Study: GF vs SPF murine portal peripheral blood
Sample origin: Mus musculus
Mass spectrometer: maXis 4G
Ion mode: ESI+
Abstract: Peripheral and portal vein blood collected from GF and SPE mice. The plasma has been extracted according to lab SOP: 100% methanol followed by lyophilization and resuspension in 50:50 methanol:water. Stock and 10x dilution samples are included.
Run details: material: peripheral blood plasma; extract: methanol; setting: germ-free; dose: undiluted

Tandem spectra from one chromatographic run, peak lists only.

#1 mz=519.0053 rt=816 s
197.0182 : 12
201.8155 : 11
236.9632 : 14
323.8145 : 12
353.9205 : 12
395.9828 : 12
396.8005 : 12
419.7523 : 12
422.8527 : 13
442.4886 : 12
451.4898 : 18
453.8886 : 16
457.4829 : 11
480.4774 : 15
487.1252 : 14
498.4956 : 100
507.4950 : 89
507.9915 : 20

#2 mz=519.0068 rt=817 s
126.0239 : 15
150.9663 : 15
178.8973 : 20
266.9538 : 16
284.7638 : 17
321.9330 : 28
412.9637 : 15
439.4438 : 15
448.4991 : 16
450.1704 : 16
451.4910 : 26
451.9988 : 21
480.4811 : 37
498.4953 : 100
499.0084 : 33
504.7976 : 23
507.4972 : 65
507.9877 : 32

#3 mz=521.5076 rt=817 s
214.9249 : 13
268.8412 : 13
285.9640 : 12
303.8857 : 17
341.3597 : 19
342.8603 : 14
344.9443 : 13
350.0039 : 12
385.7736 : 21
398.4236 : 16
451.4977 : 19
480.4796 : 17
498.4911 : 78
498.9915 : 40
507.4994 : 100
507.9927 : 32
508.5233 : 14
516.4963 : 12

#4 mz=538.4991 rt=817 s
168.9812 : 8
179.1150 : 8
247.9295 : 9
248.9132 : 13
264.8771 : 8
321.9254 : 14
451.4905 : 9
472.1707 : 9
474.8584 : 9
475.2994 : 8
480.4842 : 14
498.4929 : 62
498.9822 : 12
499.5014 : 8
507.4992 : 100
507.9924 : 9
508.5108 : 10
526.9938 : 8

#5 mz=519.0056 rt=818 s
207.2042 : 12
296.8750 : 16
300.9571 : 12
308.7933 : 11
314.9037 : 11
399.4418 : 10
438.8234 : 16
439.4609 : 12
442.4970 : 17
451.4948 : 24
462.2837 : 20
476.7167 : 11
486.7667 : 11
498.4899 : 63
498.9905 : 12
499.5022 : 11
507.4983 : 100
508.0014 : 16

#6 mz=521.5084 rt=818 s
229.9192 : 12
302.7363 : 9
321.9618 : 8
324.1857 : 11
352.7927 : 8
356.8076 : 9
364.9684 : 8
449.2527 : 10
451.4835 : 20
451.9688 : 8
460.9145 : 9
468.8225 : 9
478.3258 : 10
480.8071 : 14
498.4983 : 100
498.9843 : 16
500.5174 : 8
507.4948 : 42

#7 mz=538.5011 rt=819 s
150.9680 : 10
216.8315 : 7
328.9662 : 8
330.3571 : 8
339.9511 : 7
376.9211 : 9
433.9227 : 9
444.5208 : 7
453.3891 : 7
453.9539 : 7
454.9801 : 7
460.4897 : 11
474.8254 : 8
498.4942 : 90
498.7075 : 7
501.7545 : 7
507.5019 : 100
508.0173 : 14

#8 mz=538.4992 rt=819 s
229.9223 : 32
250.9440 : 14
297.1009 : 14
325.2942 : 22
341.3221 : 16
392.2646 : 16
395.4726 : 15
450.3668 : 15
451.4803 : 18
454.9596 : 15
462.4902 : 14
498.4951 : 100
498.9982 : 34
499.4945 : 15
507.4981 : 90
508.0087 : 31
516.4988 : 23
526.9993 : 14

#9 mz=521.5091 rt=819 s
185.9633 : 12
202.8928 : 14
223.8923 : 12
272.9724 : 11
353.8010 : 12
371.9622 : 11
422.8772 : 11
440.8360 : 12
441.3417 : 11
443.8984 : 12
451.5021 : 14
480.9749 : 19
481.0410 : 12
498.4923 : 100
499.0086 : 14
499.4925 : 16
507.4964 : 96
508.0053 : 20

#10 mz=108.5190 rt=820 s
77.0025 : 4
77.9988 : 21
78.0475 : 4
82.0011 : 5
82.9963 : 11
86.0073 : 43
86.9747 : 5
87.0050 : 100
89.0005 : 5
90.9483 : 10
93.0223 : 5
95.0123 : 10
95.0369 : 6
96.0096 : 76
97.9498 : 4
98.0175 : 7
99.9502 : 10
101.0185 : 5

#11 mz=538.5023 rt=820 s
161.0154 : 7
175.9961 : 8
312.0117 : 7
322.8403 : 7
335.7462 : 9
389.1531 : 7
407.8020 : 9
436.8262 : 10
438.2294 : 7
448.8566 : 8
477.4450 : 8
498.4925 : 100
498.6884 : 10
498.9910 : 17
507.4966 : 68
518.1403 : 8
519.5129 : 13
528.0136 : 8

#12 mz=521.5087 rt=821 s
149.0117 : 16
155.1113 : 14
227.8884 : 16
268.9299 : 18
269.7822 : 15
301.9646 : 15
325.8320 : 15
328.9561 : 16
331.3218 : 14
345.8885 : 14
354.8466 : 17
431.9414 : 19
432.6805 : 13
442.4856 : 21
453.3428 : 15
462.7483 : 14
498.4904 : 100
507.5011 : 100

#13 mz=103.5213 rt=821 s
75.9482 : 6
79.0194 : 45
84.9608 : 17
86.0296 : 6
88.0239 : 100
89.0219 : 7
90.0203 : 10
97.0109 : 9
97.0302 : 29
98.0273 : 8
99.0258 : 13
100.0341 : 18

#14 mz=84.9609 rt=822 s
82.9800 : 10
84.9609 : 100

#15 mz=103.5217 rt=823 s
79.0167 : 46
81.0160 : 16
84.0170 : 15
84.9625 : 20
86.0625 : 12
88.0245 : 100
89.0256 : 15
90.0211 : 40
91.0039 : 8
97.0291 : 82
98.0259 : 13
99.0258 : 15
101.0476 : 16

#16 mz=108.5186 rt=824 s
77.9987 : 22
82.9965 : 4
85.0071 : 6
86.0070 : 17
87.0050 : 100
96.0100 : 61
98.0152 : 11
99.9509 : 6
105.0157 : 10

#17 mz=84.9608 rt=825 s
76.5136 : 17
84.9611 : 100

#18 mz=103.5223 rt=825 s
79.0190 : 42
80.0171 : 23
81.0153 : 17
83.9748 : 10
85.0300 : 14
88.0255 : 100
89.0203 : 39
90.0192 : 14
99.0261 : 12
100.0316 : 11

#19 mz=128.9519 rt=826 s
76.9327 : 4
88.9704 : 4
89.9424 : 8
93.0186 : 5
96.9647 : 5
98.0176 : 3
100.9324 : 4
100.9915 : 4
108.9114 : 3
112.9935 : 3
114.0445 : 4
114.9716 : 5
118.0359 : 6
119.0035 : 3
125.9657 : 3
126.0498 : 5
127.0862 : 3
128.9532 : 100

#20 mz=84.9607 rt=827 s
78.0198 : 15
82.9794 : 16
84.9603 : 100

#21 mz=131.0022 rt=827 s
80.9935 : 30
86.0981 : 96
88.0053 : 22
88.9520 : 22
90.9050 : 55
90.9449 : 48
96.0094 : 28
97.0118 : 100
99.0097 : 37
106.0212 : 39
108.9917 : 23
111.9715 : 22
116.9721 : 25
119.0170 : 47
119.0697 : 34
120.0225 : 42
121.9647 : 23
131.0055 : 41

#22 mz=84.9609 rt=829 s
84.0791 : 11
84.9610 : 100

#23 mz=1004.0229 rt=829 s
83.0223 : 9
322.8414 : 9
442.7756 : 10
444.7775 : 9
489.0817 : 10
582.0955 : 11
606.0690 : 11
606.7329 : 9
645.6713 : 11
682.0142 : 11
729.1373 : 17
805.1030 : 10
830.8158 : 10
867.6045 : 11
943.9922 : 100
944.7068 : 9
944.9932 : 27
988.7322 : 11

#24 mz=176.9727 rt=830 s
84.9497 : 19
95.0848 : 19
98.9752 : 24
114.0326 : 19
128.9518 : 95
129.9505 : 26
131.0051 : 70
131.9772 : 19
133.9679 : 23
134.0109 : 22
134.9997 : 19
136.9385 : 22
149.0092 : 100
151.0168 : 19
158.0071 : 20
158.9613 : 43
167.0234 : 35
176.9715 : 38

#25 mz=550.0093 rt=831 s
115.9595 : 40
133.9706 : 24
237.9087 : 8
238.9113 : 7
350.8849 : 7
416.8782 : 8
447.4141 : 8
451.1704 : 7
457.3132 : 8
501.8699 : 8
515.4750 : 7
525.9922 : 13
526.5002 : 25
526.9925 : 100
527.4911 : 34
527.9976 : 8
536.9988 : 12
538.5097 : 10

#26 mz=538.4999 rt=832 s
158.0593 : 11
164.0076 : 11
197.8655 : 11
266.8155 : 16
292.3668 : 12
310.9688 : 12
329.2662 : 14
355.8131 : 12
355.9133 : 11
395.9865 : 11
432.8709 : 19
456.9622 : 12
489.4837 : 15
498.4850 : 97
507.4935 : 100
508.0069 : 23
510.0139 : 11
531.7715 : 13

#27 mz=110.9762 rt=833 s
78.0003 : 17
82.9971 : 7
87.0052 : 100
88.0043 : 5
96.0099 : 43
97.0092 : 5
99.0132 : 11
105.0159 : 9

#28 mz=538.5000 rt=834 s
175.9938 : 15
190.9509 : 16
229.9182 : 17
320.2906 : 14
320.9128 : 16
327.9337 : 14
395.4836 : 28
432.4390 : 13
436.4348 : 15
447.2826 : 19
450.9190 : 12
455.1351 : 12
467.3449 : 12
490.8400 : 12
498.4914 : 84
507.4969 : 100
518.9940 : 12
525.2775 : 13

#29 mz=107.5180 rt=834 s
77.0016 : 47
77.9995 : 14
82.0018 : 13
84.0165 : 13
86.0065 : 100
87.0027 : 5
93.0227 : 49
94.0111 : 10
95.0113 : 14
95.1165 : 14
102.0293 : 16

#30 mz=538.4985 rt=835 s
227.9207 : 10
234.8900 : 13
249.0000 : 10
337.9240 : 12
366.8315 : 10
395.9801 : 10
420.2004 : 14
438.9225 : 11
445.8304 : 13
456.8865 : 11
462.3118 : 11
489.4654 : 14
498.4859 : 100
498.7103 : 13
498.9956 : 15
507.4966 : 51
508.0060 : 10
516.5065 : 22

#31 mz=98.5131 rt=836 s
78.0006 : 39
82.9991 : 4
87.0049 : 100
88.0072 : 10
90.9461 : 6
96.0109 : 96
97.0112 : 5

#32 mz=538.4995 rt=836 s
89.1063 : 14
175.9865 : 14
308.7794 : 17
343.3575 : 15
380.4108 : 15
393.1727 : 17
424.7734 : 16
453.9437 : 22
454.0152 : 14
459.3391 : 17
460.3719 : 15
465.3260 : 14
481.7417 : 17
489.4651 : 16
498.4910 : 89
506.9563 : 14
507.5073 : 100
510.0011 : 16

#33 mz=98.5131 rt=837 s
77.9997 : 11
86.0088 : 7
87.0049 : 100
90.9492 : 6
96.0104 : 81
97.0108 : 7

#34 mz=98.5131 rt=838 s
78.0012 : 15
87.0047 : 99
96.0102 : 100
97.0109 : 10

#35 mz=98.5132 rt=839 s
78.0009 : 19
82.9976 : 4
86.0075 : 4
87.0052 : 100
88.0059 : 9
96.0098 : 79
97.0127 : 6

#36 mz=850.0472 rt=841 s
227.9241 : 8
228.9063 : 5
245.9354 : 7
299.9273 : 5
471.9615 : 4
563.9642 : 4
675.9719 : 6
807.9991 : 100
808.1276 : 7
809.0053 : 17
850.0565 : 11

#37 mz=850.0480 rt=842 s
227.9376 : 6
228.9105 : 10
245.9349 : 6
320.9162 : 4
431.9451 : 8
675.9766 : 11
808.0030 : 100
809.0017 : 30
850.0493 : 22

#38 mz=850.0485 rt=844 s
563.9632 : 8
655.9566 : 4
675.9767 : 9
808.0017 : 100
808.9989 : 10
850.0478 : 17

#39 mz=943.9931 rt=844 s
158.9902 : 11
223.0062 : 18
285.2896 : 13
323.1289 : 11
338.8077 : 12
413.1578 : 14
424.9483 : 12
442.3729 : 16
479.8955 : 11
566.2847 : 11
584.6647 : 12
586.6718 : 14
609.1216 : 20
641.6284 : 12
745.6302 : 14
790.7366 : 14
813.0176 : 12
943.9954 : 100

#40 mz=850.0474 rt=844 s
149.0461 : 4
165.9397 : 5
227.9313 : 6
228.9110 : 4
245.9388 : 6
319.9235 : 5
359.9389 : 4
655.9728 : 6
675.9813 : 11
808.0002 : 100
808.9966 : 13
810.0123 : 10
850.0429 : 22

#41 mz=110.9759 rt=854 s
78.0004 : 14
82.9975 : 5
87.0051 : 100
96.0102 : 70
97.0089 : 5
99.0144 : 17
105.0154 : 7

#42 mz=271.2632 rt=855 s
85.1031 : 13
128.9646 : 14
128.9885 : 15
129.9507 : 13
136.9308 : 23
152.9308 : 15
158.9603 : 38
162.0568 : 20
174.9689 : 13
174.9949 : 16
176.9743 : 14
196.0188 : 18
203.2238 : 13
225.2203 : 20
229.9447 : 15
236.8828 : 19
250.0184 : 16
271.2631 : 100

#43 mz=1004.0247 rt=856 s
84.0834 : 12
131.0707 : 7
152.0001 : 5
285.8564 : 5
317.9234 : 5
410.3660 : 5
422.8698 : 6
497.7018 : 4
601.6188 : 8
625.2120 : 6
772.3517 : 6
924.8757 : 6
943.7535 : 7
943.9935 : 100
945.0083 : 12
946.0340 : 5
973.6793 : 4

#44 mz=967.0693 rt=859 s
167.0315 : 7
167.9391 : 9
229.9184 : 11
238.9651 : 9
299.9340 : 8
341.9065 : 10
360.9296 : 8
452.9627 : 8
456.2127 : 9
509.4008 : 7
513.8268 : 7
702.6151 : 10
813.7590 : 7
833.0372 : 7
850.6775 : 8
921.9343 : 14
922.0112 : 100
923.0011 : 19

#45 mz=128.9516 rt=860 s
83.0830 : 9
88.9684 : 3
96.0138 : 8
100.9925 : 7
102.0133 : 13
110.9597 : 10
113.0606 : 7
116.9735 : 7
118.9560 : 6
119.0010 : 10
119.9513 : 7
128.9533 : 100

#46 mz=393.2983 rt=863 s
134.9986 : 16
136.9298 : 19
149.0305 : 21
154.9389 : 12
164.9529 : 17
185.0494 : 17
213.8203 : 15
218.8887 : 12
274.1082 : 13
274.1265 : 14
301.0782 : 15
308.1698 : 14
321.2143 : 16
327.1617 : 13
338.8935 : 14
347.1887 : 23
380.8694 : 19
393.2973 : 100

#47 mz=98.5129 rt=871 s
77.9991 : 9
84.0079 : 8
87.0055 : 100
90.9493 : 4
96.0107 : 32
96.9793 : 6

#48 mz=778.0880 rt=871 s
289.9416 : 14
315.9387 : 20
317.9386 : 15
443.2952 : 13
474.8569 : 18
493.8805 : 15
545.8790 : 14
558.3976 : 14
563.8080 : 29
639.7526 : 14
656.7521 : 17
693.9994 : 100
694.9863 : 16
695.9906 : 32
698.6884 : 14
736.0377 : 47
737.0284 : 14
778.0771 : 15

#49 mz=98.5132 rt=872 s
77.9972 : 21
80.0128 : 15
81.0324 : 7
82.9964 : 15
86.0070 : 13
87.0053 : 100
88.0255 : 11
95.0101 : 20
96.0102 : 16
96.9962 : 20
97.0118 : 15

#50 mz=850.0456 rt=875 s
227.9292 : 5
235.9728 : 5
246.9203 : 12
257.9484 : 4
339.9350 : 7
543.9611 : 6
675.9811 : 8
808.0021 : 100
809.0138 : 13
810.0408 : 5
850.0475 : 31

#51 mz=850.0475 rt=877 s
175.9872 : 9
227.9241 : 6
245.9350 : 5
248.9147 : 7
299.9241 : 6
563.9598 : 4
675.9730 : 11
807.9988 : 100
809.0066 : 25
850.0452 : 7

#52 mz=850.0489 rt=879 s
228.9109 : 6
543.9503 : 5
675.9820 : 5
807.9982 : 100
809.0094 : 11
850.0455 : 15

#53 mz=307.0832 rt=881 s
84.0451 : 100
116.0148 : 17
125.0978 : 17
130.0530 : 38
131.0453 : 31
136.9212 : 16
163.0272 : 35
165.0081 : 19
177.0353 : 27
179.0488 : 19
190.9600 : 21
201.9769 : 18
209.0601 : 17
219.1765 : 22
220.0229 : 17
231.0453 : 28
254.8771 : 23
258.8776 : 17

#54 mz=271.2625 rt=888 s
83.0523 : 14
95.0873 : 16
131.9636 : 17
137.0591 : 17
147.0299 : 14
151.9317 : 17
153.0936 : 26
154.9435 : 35
188.9282 : 16
190.9701 : 17
200.9704 : 14
210.9710 : 16
212.9695 : 17
230.8728 : 14
234.9939 : 14
236.0144 : 19
237.0293 : 17
271.2633 : 100

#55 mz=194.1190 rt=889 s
100.9935 : 19
101.9967 : 16
119.9976 : 22
128.9870 : 27
134.9681 : 16
136.9312 : 18
137.9613 : 20
138.0639 : 18
146.9387 : 20
146.9934 : 18
148.9939 : 17
151.1183 : 25
154.9693 : 20
164.9827 : 24
167.9990 : 18
177.0066 : 26
191.1389 : 16
194.1159 : 100

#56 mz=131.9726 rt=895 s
84.9604 : 16
85.9627 : 14
86.0967 : 100
88.0240 : 6
90.9059 : 21
91.0425 : 11
91.0536 : 10
93.0208 : 21
97.0206 : 15
102.9717 : 11
113.0624 : 14
113.9657 : 48
121.9651 : 15
131.9764 : 18

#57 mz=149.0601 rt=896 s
75.9550 : 15
78.9832 : 16
84.9605 : 100
88.0235 : 12
89.9396 : 15
102.9733 : 16
103.9558 : 11
115.9460 : 12
116.9719 : 9
121.9674 : 50
122.0178 : 12
129.9854 : 20
130.0245 : 21
130.9682 : 25
131.9309 : 9
131.9642 : 29
132.0085 : 25
149.0641 : 63

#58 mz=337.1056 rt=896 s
120.0223 : 15
129.0602 : 15
155.0347 : 16
162.9926 : 11
177.0045 : 10
184.8823 : 12
199.9393 : 14
222.1258 : 11
225.0224 : 11
235.0009 : 15
250.8526 : 10
252.9402 : 21
255.9120 : 13
279.9191 : 14
290.8745 : 18
294.0188 : 10
335.1222 : 10
337.1031 : 100
